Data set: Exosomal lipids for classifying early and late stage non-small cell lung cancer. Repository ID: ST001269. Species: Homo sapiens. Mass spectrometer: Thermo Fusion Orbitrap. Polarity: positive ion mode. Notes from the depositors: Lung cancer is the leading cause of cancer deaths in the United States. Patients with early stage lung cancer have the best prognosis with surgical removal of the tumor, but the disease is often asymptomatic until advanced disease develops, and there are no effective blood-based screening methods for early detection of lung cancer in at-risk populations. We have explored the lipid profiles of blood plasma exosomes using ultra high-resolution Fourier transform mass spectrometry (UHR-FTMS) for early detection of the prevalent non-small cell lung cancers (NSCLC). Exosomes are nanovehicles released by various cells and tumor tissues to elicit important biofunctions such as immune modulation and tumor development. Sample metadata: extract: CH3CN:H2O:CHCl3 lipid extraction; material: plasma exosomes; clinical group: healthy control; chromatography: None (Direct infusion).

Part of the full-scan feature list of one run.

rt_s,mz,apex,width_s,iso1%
230,201.065,4.6e2,59,-
230,239.164,4.0e2,29,-
230,202.069,2.9e2,59,-
236,155.107,5.9e2,35,-
236,202.108,2.5e2,41,-
242,202.078,7.3e5,23,18
242,153.127,9.0e2,35,-
242,178.078,7.2e2,59,-
242,183.080,6.5e2,35,-
242,167.143,6.0e2,35,-
242,173.117,4.1e2,29,-
242,165.070,3.9e2,59,-
242,239.237,3.8e2,23,-
242,313.310,3.7e2,35,-
242,298.082,3.4e2,35,-
242,151.075,2.7e2,29,-
242,215.068,2.6e2,29,-
242,237.175,2.4e2,29,-
248,271.263,1.7e4,35,18
248,373.098,1.3e4,35,8
248,446.120,1.2e4,35,13
248,257.247,1.1e4,35,13
248,519.139,9.8e3,35,15
248,252.159,8.0e3,35,16
248,372.104,7.7e3,35,16
248,447.117,7.4e3,35,11
248,279.159,6.7e3,18,15
248,235.206,4.5e3,35,19
248,446.123,4.1e3,35,37
248,217.107,4.0e3,23,-
248,520.138,3.9e3,35,-
248,356.069,3.9e3,35,-
248,229.216,3.7e3,23,-
248,262.188,3.5e3,18,-
248,429.089,3.5e3,35,34
248,299.062,3.3e3,35,-
248,199.169,2.9e3,35,-
248,170.096,2.8e3,23,-
248,285.279,2.5e3,35,-
248,297.082,2.5e3,53,-
248,357.067,2.4e3,35,28
248,427.378,2.2e3,35,-
248,223.064,2.0e3,35,-
248,299.294,2.0e3,35,-
248,593.158,1.7e3,35,23
248,163.075,1.6e3,35,-
248,200.062,1.6e3,29,-
248,356.073,1.5e3,29,-
248,193.143,1.5e3,35,-
248,201.185,1.4e3,35,-
248,281.051,1.3e3,23,-
248,227.164,1.3e3,35,-
248,255.268,1.3e3,18,-
248,243.232,1.2e3,35,-
248,447.119,1.2e3,23,-
248,171.138,1.1e3,35,-
248,284.961,1.1e3,29,-
248,225.043,1.1e3,35,-
248,269.284,1.1e3,18,-
248,173.154,1.1e3,35,-
248,177.091,1.0e3,29,-
248,169.086,1.0e3,35,-
248,195.174,1.0e3,35,-
248,165.091,1.0e3,35,-
248,185.154,9.8e2,35,-
248,667.176,9.6e2,35,33
248,167.107,9.6e2,23,-
248,225.091,9.5e2,35,-
248,420.319,9.4e2,35,-
248,227.201,9.1e2,35,-
248,169.122,9.1e2,35,-
248,399.347,8.8e2,35,-
248,181.122,8.7e2,35,-
248,227.237,8.5e2,23,-
248,221.084,8.4e2,29,-
248,372.319,8.4e2,35,-
248,217.195,8.1e2,35,-
248,392.288,7.9e2,35,-
248,211.169,7.9e2,23,-
248,300.061,7.9e2,18,-
248,241.253,7.9e2,23,-
248,197.154,7.8e2,35,-
248,213.221,7.8e2,29,-
248,255.232,7.6e2,35,-
248,594.157,7.6e2,35,-
248,185.117,7.4e2,35,-
248,215.201,7.3e2,35,-
248,213.185,7.3e2,35,-
248,169.050,7.2e2,35,-
248,184.112,7.2e2,35,-
248,211.096,7.2e2,35,-
248,199.206,7.1e2,23,-
248,187.133,7.1e2,35,-
248,327.078,7.0e2,35,-
248,201.112,6.9e2,23,-
248,191.180,6.9e2,29,-
248,503.108,6.6e2,35,-
248,161.060,6.6e2,35,-
248,177.164,6.5e2,35,-
248,213.149,6.4e2,29,-
